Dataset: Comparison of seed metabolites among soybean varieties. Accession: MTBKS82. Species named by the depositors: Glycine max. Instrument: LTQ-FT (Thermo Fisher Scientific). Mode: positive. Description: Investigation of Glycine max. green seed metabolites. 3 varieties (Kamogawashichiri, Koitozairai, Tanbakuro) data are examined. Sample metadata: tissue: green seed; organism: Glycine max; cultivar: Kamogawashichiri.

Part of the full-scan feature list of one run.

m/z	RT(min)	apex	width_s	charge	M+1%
1102.615	39.50	1.3e3	98	-	-
810.828	39.50	1.1e3	103	-	-
449.271	39.50	1.0e3	17	-	-
1132.658	39.50	9.9e2	21	-	-
117.589	39.50	7.8e2	50	-	-
711.498	39.54	1.1e3	14	-	-
745.540	39.54	9.5e2	47	-	-
1118.599	39.54	9.5e2	200	-	-
369.245	39.58	2.5e3	84	-	-
688.499	39.58	1.2e3	21	-	-
308.001	39.58	1.1e3	19	-	-
740.464	39.58	9.9e2	19	-	-
739.567	39.62	1.7e3	50	-	-
597.304	39.62	1.5e3	14	-	-
810.394	39.62	1.3e3	36	-	-
1123.765	39.62	1.2e3	71	-	-
715.529	39.62	8.3e2	12	-	-
376.054	39.62	8.1e2	21	-	-
610.270	39.62	7.7e2	31	-	-
611.286	39.66	1.5e3	47	-	-
1123.734	39.70	1.3e3	40	-	-
745.485	39.70	1.1e3	92	-	-
745.523	39.70	1.1e3	45	-	-
236.184	39.74	2.8e3	21	-	-
378.041	39.74	2.4e3	59	-	-
369.250	39.74	2.1e3	142	-	-
1119.601	39.74	8.3e2	45	-	-
738.565	39.78	2.7e3	119	-	-
378.016	39.78	2.0e3	33	-	-
738.585	39.78	1.7e3	21	-	-
810.349	39.78	1.0e3	54	-	-
599.410	39.82	6.4e3	31	-	-
721.482	39.82	1.8e3	70	-	-
685.449	39.82	1.3e3	14	-	-
609.243	39.82	1.0e3	72	-	-
599.385	39.86	1.2e3	12	-	-
1132.827	39.86	9.7e2	9	-	-
1102.618	39.90	1.5e3	70	-	-
1102.790	39.90	1.1e3	75	-	-
756.575	39.90	1.1e3	61	-	-
